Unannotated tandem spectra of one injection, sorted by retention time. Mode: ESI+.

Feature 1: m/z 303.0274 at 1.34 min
strong (>30%): 190.9882 218.9833 233.0105
weak (<5%): 190.0047

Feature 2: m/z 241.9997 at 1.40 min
strong (>30%): 190.9883 218.9832
medium (5-30%): 134.9984 153.0089 162.9933
weak (<5%): 172.9783 200.9733 231.9694

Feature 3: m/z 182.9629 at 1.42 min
strong (>30%): 134.9987 153.0095 162.9937
medium (5-30%): 105.0029 116.9880 144.9830
weak (<5%): 98.9779

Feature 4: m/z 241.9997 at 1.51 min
strong (>30%): 190.9883 218.9832
medium (5-30%): 134.9984 153.0090 162.9933
weak (<5%): 172.9780 181.0041 200.9730 208.9996 231.9689

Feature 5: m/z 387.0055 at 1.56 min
strong (>30%): 235.0563 251.0302
medium (5-30%): 175.0234 209.0100 213.0741 219.0830

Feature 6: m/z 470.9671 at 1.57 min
strong (>30%): 235.0566 251.0305
medium (5-30%): 173.4964 173.5158
weak (<5%): 147.8590 319.4580

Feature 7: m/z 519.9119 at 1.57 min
strong (>30%): 216.0140 231.9879
medium (5-30%): 160.1565 214.8400 253.9706
weak (<5%): 102.8481 296.8241 516.6937

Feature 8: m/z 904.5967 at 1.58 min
strong (>30%): 212.8418 280.8297 296.8042 348.8171 364.7908
medium (5-30%): 100.9121 122.9241 206.8866 231.9891 251.0295 264.8561 332.8425 372.7451 524.7018

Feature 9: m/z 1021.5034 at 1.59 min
strong (>30%): 122.9239 212.8421 214.8400 280.8294 296.8034 298.8012 348.8181 364.7913 366.7885
medium (5-30%): 206.8848 251.0305 282.8303 380.7652 382.7634 432.7789 438.7346 490.0407 673.3788

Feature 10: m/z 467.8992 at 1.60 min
strong (>30%): 216.0142 231.9880
medium (5-30%): 212.8424 214.8401 253.9694
weak (<5%): 269.9440 370.9527 426.0879 453.9887

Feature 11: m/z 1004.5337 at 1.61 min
strong (>30%): 212.8420 280.8292 296.8031 348.8169 364.7911
medium (5-30%): 122.9240 206.8857 231.9855 251.0307 367.8192 380.7642 432.7748 492.9559 775.2966

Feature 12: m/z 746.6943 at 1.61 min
strong (>30%): 122.9241 190.9118 206.8856 274.8731
medium (5-30%): 208.8836 212.8416 214.8401 231.9877 258.8988 290.8464
weak (<5%): 124.9226 224.8010 251.0315 292.8454 298.7988 372.7439

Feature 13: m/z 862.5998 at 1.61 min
strong (>30%): 122.9241 206.8857 290.8476
medium (5-30%): 190.9119 274.8735
weak (<5%): 206.9083 212.8428 231.9866 251.0307 372.7466 647.0306

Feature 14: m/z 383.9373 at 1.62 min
strong (>30%): 216.0140 231.9882
medium (5-30%): 214.8393 278.1681

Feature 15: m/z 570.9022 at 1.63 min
strong (>30%): 251.0305
medium (5-30%): 235.0567
weak (<5%): 191.0003 209.0077 231.9873 232.9612 232.9892 319.0223 337.3545 428.2313

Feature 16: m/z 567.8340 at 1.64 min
strong (>30%): 231.9884
medium (5-30%): 208.9710 247.9119 269.9441

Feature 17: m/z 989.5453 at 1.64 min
strong (>30%): 208.9723
medium (5-30%): 81.9670 122.9241 169.0799 192.9988 206.8857 209.9762 210.9705 251.0320 290.8462 378.8418 485.1031 617.4814

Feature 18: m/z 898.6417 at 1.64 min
strong (>30%): 208.9722
medium (5-30%): 122.9240 190.9111 192.9976 206.8858 210.9698 274.8729 290.8474 292.9349 363.0084
weak (<5%): 259.7447 526.7834

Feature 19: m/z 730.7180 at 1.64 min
strong (>30%): 208.9721
medium (5-30%): 122.9240 192.9979 206.8855 210.9707 222.9879 224.9850 246.9283
weak (<5%): 134.9345 205.1124 314.9133

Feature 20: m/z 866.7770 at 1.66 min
strong (>30%): 192.9985 208.9724
medium (5-30%): 209.9745 210.9707 363.0089 378.9825
weak (<5%): 194.9962 222.9873 291.0181 344.9999 400.9659 549.5895

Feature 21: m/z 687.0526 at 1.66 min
strong (>30%): 192.9985 208.9724
medium (5-30%): 210.9706 344.9985 347.0345
weak (<5%): 177.0246 191.9458 230.9541 346.9954 363.0074 384.9903

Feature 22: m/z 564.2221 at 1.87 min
strong (>30%): 198.0215 270.0793
medium (5-30%): 160.0060 252.0686 384.1583 402.1695
weak (<5%): 97.0283 112.0499 115.0860 116.0702 133.0966 165.0537 168.0106 182.0272 226.0881 244.1001 270.0456 366.1452

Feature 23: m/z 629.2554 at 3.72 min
strong (>30%): 188.0705
medium (5-30%): 146.0597 205.0972
weak (<5%): 144.0812

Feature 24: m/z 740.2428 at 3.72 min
strong (>30%): 153.0543 195.0648
medium (5-30%): 122.0266
weak (<5%): 382.8001

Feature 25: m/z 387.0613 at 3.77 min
strong (>30%): 220.0029 221.9971 270.0185 298.0135
medium (5-30%): 157.9662 169.9670 178.8010 185.9612 185.9966 222.0182 238.0146 244.0030 255.0672 257.0103 268.0017

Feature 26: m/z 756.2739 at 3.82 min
strong (>30%): 167.0701 181.0856 211.0964
medium (5-30%): 149.0591
weak (<5%): 249.9660

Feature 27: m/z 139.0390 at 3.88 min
strong (>30%): 116.9656
medium (5-30%): 80.9447 98.9552
weak (<5%): 135.9413

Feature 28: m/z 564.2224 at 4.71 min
strong (>30%): 198.0216 270.0792
medium (5-30%): 252.0683 384.1596
weak (<5%): 116.0700 138.9583 217.0886 363.4353 365.3215

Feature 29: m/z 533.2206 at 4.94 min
strong (>30%): 533.2207
medium (5-30%): 85.1329 148.5145 173.5113 473.1947
weak (<5%): 89.6364 117.7606

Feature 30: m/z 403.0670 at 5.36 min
strong (>30%): 241.0137
medium (5-30%): 137.8625 198.0217 199.0262 323.9676
weak (<5%): 157.9995 319.1140

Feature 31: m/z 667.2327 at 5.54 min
strong (>30%): 188.0713
medium (5-30%): 146.0600 205.0971
weak (<5%): 303.2508 325.3789 339.8040

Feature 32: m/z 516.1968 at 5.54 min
strong (>30%): 188.0701
medium (5-30%): 113.9250 146.0593 205.0969 414.5061
weak (<5%): 96.0317 126.8591 241.9794

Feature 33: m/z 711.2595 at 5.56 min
strong (>30%): 188.0705
medium (5-30%): 146.0595 205.0971
weak (<5%): 188.1345 247.7950 347.0993 364.9274 421.8661

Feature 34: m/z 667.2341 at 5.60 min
strong (>30%): 188.0705
medium (5-30%): 146.0598 205.0971
weak (<5%): 130.8780 139.8263 144.0810 159.0912 165.1359 333.0421 411.0187

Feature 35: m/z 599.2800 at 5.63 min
strong (>30%): 188.0705
medium (5-30%): 133.1012 146.0597 151.1111 197.1175 205.0971
weak (<5%): 144.8100 169.1214 215.1281 409.8877 589.3632

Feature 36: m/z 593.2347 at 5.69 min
strong (>30%): 188.0706
medium (5-30%): 146.0598 155.0702 205.0970 227.0915 269.0812
weak (<5%): 118.0646 140.0469 159.0914 181.0497 209.0812

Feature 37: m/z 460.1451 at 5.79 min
strong (>30%): 137.0593 138.0628 329.1198
medium (5-30%): 166.0577 319.9958

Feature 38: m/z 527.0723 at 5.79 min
strong (>30%): 275.9925
medium (5-30%): 111.0440 188.0702 215.9713 272.9269 277.0006 310.8669 323.7028 378.0235 416.2141 433.4274

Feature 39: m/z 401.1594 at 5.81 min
strong (>30%): 198.0214
medium (5-30%): 160.0058 270.0795
weak (<5%): 92.8598 132.0766 358.1226

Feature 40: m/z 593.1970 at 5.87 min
strong (>30%): 188.0706
medium (5-30%): 146.0596 205.0976 269.0812
weak (<5%): 104.1235 144.0807 190.2092 518.2198 581.7244

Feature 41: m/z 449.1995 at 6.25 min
strong (>30%): 449.1999
weak (<5%): 85.0246 171.7930 197.2301

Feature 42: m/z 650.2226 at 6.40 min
strong (>30%): 198.0216 270.0791
medium (5-30%): 133.0965 202.0013 226.0894 252.0683 384.1588

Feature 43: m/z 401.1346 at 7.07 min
strong (>30%): 255.0651 269.0807
medium (5-30%): 127.0431 146.1696 167.0695 308.2486 315.0865

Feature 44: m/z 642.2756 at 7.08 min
strong (>30%): 149.0603 177.0550 181.0865 209.0817
medium (5-30%): 90.1217 153.0914 259.2721 356.8257 495.1956

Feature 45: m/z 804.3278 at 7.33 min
strong (>30%): 149.0594 181.0856 209.0804
medium (5-30%): 121.0641 177.0553 188.0934 193.0859 206.1009 224.1124
weak (<5%): 111.0556 127.0405 145.0488 617.0709

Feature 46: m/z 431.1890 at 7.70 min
strong (>30%): 269.0807 431.1889
medium (5-30%): 269.0477 269.1349
weak (<5%): 86.0958 92.9267 154.9210 311.1513 384.3507 403.8597

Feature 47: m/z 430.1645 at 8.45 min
strong (>30%): 160.0060 198.0218
medium (5-30%): 98.0596 182.0268 252.0687
weak (<5%): 180.0113 198.0005 210.0212 214.0533 226.0906 232.8212 234.0585 259.9644 270.0792

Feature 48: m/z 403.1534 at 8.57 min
strong (>30%): 160.0061 198.0219
medium (5-30%): 180.0110 214.0531 252.0690 270.0794
weak (<5%): 152.9450 182.0270 198.0002 198.0432 272.2528 301.3474

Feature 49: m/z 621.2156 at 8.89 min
strong (>30%): 232.0705 233.0783 621.2173
medium (5-30%): 113.0207 185.0417 201.0368 203.0521 381.1160 395.1318 407.1316 411.1285
weak (<5%): 190.0600 215.0675 219.0628 231.0609 251.0884 459.1664 516.8666

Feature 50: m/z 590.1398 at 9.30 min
strong (>30%): 429.0961
medium (5-30%): 337.0812 338.0840 365.0769 366.0796
weak (<5%): 110.1518 394.0763 429.0287 529.9400

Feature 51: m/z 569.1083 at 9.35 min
strong (>30%): 465.0969
medium (5-30%): 121.0283 167.0706 294.0521 305.7813 309.0760 310.1156 321.0384 339.0503 344.0670 345.0762 373.0737 405.0987 407.1480 437.1047 449.1028 493.0927 497.1233

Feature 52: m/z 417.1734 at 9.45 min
strong (>30%): 255.0652 373.1836
medium (5-30%): 331.1730 417.1739
weak (<5%): 181.8633 280.1777 333.2493 409.9290

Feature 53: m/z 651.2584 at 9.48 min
strong (>30%): 137.0592 578.1941
medium (5-30%): 161.0594 163.0752 177.0540 199.0749 225.0907 227.1072 253.0854 285.1108 297.1119 317.1176 329.1167 335.1284 349.1430 361.1432 483.1819 605.2168

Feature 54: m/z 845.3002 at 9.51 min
strong (>30%): 137.0592 151.0385 177.0543
medium (5-30%): 145.0279 147.0434 175.0383 175.0745 178.0624 179.0697 187.0753 189.0903 195.0636 196.0727 244.8052 269.0840 272.1032 313.1443

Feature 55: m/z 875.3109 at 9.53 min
strong (>30%): 137.0593 177.0545
medium (5-30%): 133.0279 145.0282 151.0386 161.0592 175.0391 175.0749 187.0759 201.0543 251.1076 279.1021 291.1024 307.0976 311.1293 322.1204 323.1276 325.1083

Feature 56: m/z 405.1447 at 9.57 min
strong (>30%): 305.0805 405.1441
medium (5-30%): 195.0290 307.0957 359.0923
weak (<5%): 137.0599 143.0282 165.0177 183.0287 249.0388 299.3631 377.1491

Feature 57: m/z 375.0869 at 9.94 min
strong (>30%): 281.0442 347.0915 375.0866
medium (5-30%): 255.0654
weak (<5%): 116.9799

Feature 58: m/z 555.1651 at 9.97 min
strong (>30%): 268.0728 295.0965 299.0915 388.0945 555.1666
medium (5-30%): 121.0281 267.0646 269.0806 373.0706 387.0866 389.1025 403.1190 415.1182 419.1125 506.0888 507.0946 523.1392 537.1089

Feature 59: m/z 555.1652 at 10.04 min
strong (>30%): 268.0724 295.0959 299.0909 388.0941 555.1648
medium (5-30%): 121.0276 267.0647 269.0803 285.0752 373.0706 387.0860 389.1017 415.1177 419.1122 523.1387
weak (<5%): 252.0777 255.0654 403.1178

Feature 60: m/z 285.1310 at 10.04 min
strong (>30%): 270.0524 285.1308
medium (5-30%): 201.0525 221.0605 225.0910 242.0573 253.0855 267.0653 275.8669

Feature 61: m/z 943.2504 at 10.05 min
strong (>30%): 153.0179
medium (5-30%): 177.0177 179.0342 191.0332 195.0289 219.0282 249.0396 261.0401 297.0616 341.1021 367.0824 493.1138 517.1141 601.1334 625.1459 643.1515
weak (<5%): 187.1167

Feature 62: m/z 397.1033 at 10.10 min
strong (>30%): 178.0492 206.0442 337.0817
medium (5-30%): 319.0706
weak (<5%): 82.0020 96.0878 119.9206 130.0041 161.0466 177.0165 191.0312 216.2184 291.0771 325.7266 365.0743

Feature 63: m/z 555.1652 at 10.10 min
strong (>30%): 268.0727 295.0962 299.0911 388.0938 555.1631
medium (5-30%): 121.0281 267.0650 269.0805 285.0757 373.0709 387.0858 389.1000 415.1171 419.1120 523.1375
weak (<5%): 252.0783 403.1178 493.2376

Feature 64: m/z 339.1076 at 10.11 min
strong (>30%): 137.0592 175.0750 251.1065
medium (5-30%): 133.0644 161.0594 187.0750 191.0848 199.0751 203.0852 219.0800 231.0800 247.0753 248.0830 259.0754 263.1063 277.0858 279.1011 291.1014

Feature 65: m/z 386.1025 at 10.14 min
strong (>30%): 292.0603 359.0914 386.1022
medium (5-30%): 264.0657
weak (<5%): 213.0540 292.1144 315.0996 331.0955 358.1095

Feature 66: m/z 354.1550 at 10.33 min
strong (>30%): 201.0545 246.1206 274.1155
medium (5-30%): 137.0595 145.0646 147.0438 175.0380 177.0549 245.1167 249.0904 262.0627 265.0858 273.1117 277.0870 290.0573 293.0801 295.0955 305.0815

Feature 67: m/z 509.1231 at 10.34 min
strong (>30%): 255.0651 384.0993
medium (5-30%): 271.0602 383.0913 389.0999 509.1231
weak (<5%): 121.0276 133.1091 182.9097 243.9505 255.0964 287.8224 319.0112 355.0946 371.0905 373.0706 384.0432 406.9016

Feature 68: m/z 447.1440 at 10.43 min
strong (>30%): 267.0650
medium (5-30%): 285.0752 297.0755 327.0860
weak (<5%): 121.0282 128.0585 207.7875 239.0701 246.9861 255.0632 259.1196 267.0986 285.1116 293.0808 323.0928 337.1070 351.0861 395.8956

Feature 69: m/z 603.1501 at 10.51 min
strong (>30%): 121.0280
medium (5-30%): 285.0760 299.0905 327.0870 405.0996 419.1130
weak (<5%): 103.9188 153.0182 159.1414 171.8208 173.0811 215.1425 226.7887 253.1493 289.8338 344.0049 374.8566 421.1216

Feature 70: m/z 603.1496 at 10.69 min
strong (>30%): 121.0277 285.0751 295.0961 405.0968 541.1489
medium (5-30%): 269.0810 363.0861 391.0829 406.1040 415.1183
weak (<5%): 108.0538 207.8029 249.8615 267.0640 286.0753 405.1585

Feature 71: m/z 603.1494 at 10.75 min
strong (>30%): 121.0280 285.0754 295.0963 405.0968 541.1486
medium (5-30%): 267.0652 269.0808 303.0859 391.0812 415.1172
weak (<5%): 255.0639 317.0864 347.0767 363.0867 405.0339 406.1044 523.1359 541.0519

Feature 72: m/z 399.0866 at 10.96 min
strong (>30%): 269.0805 399.0858
medium (5-30%): 319.0267
weak (<5%): 269.0482 269.1065 289.0159 298.0839 371.0940

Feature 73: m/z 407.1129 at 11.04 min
strong (>30%): 287.0912
medium (5-30%): 121.0279 269.0806
weak (<5%): 122.0604 136.1599 183.1356 222.0296 266.0927 287.0541 351.9148

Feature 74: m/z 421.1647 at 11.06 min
strong (>30%): 421.1638
medium (5-30%): 293.0791
weak (<5%): 121.0277

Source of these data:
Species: Sorghum bicolor
Instrument: Orbitrap Fusion
Material: root
Strain: accession PI56
Method: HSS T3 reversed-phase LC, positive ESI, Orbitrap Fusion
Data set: Sorghum Root Metabolomics
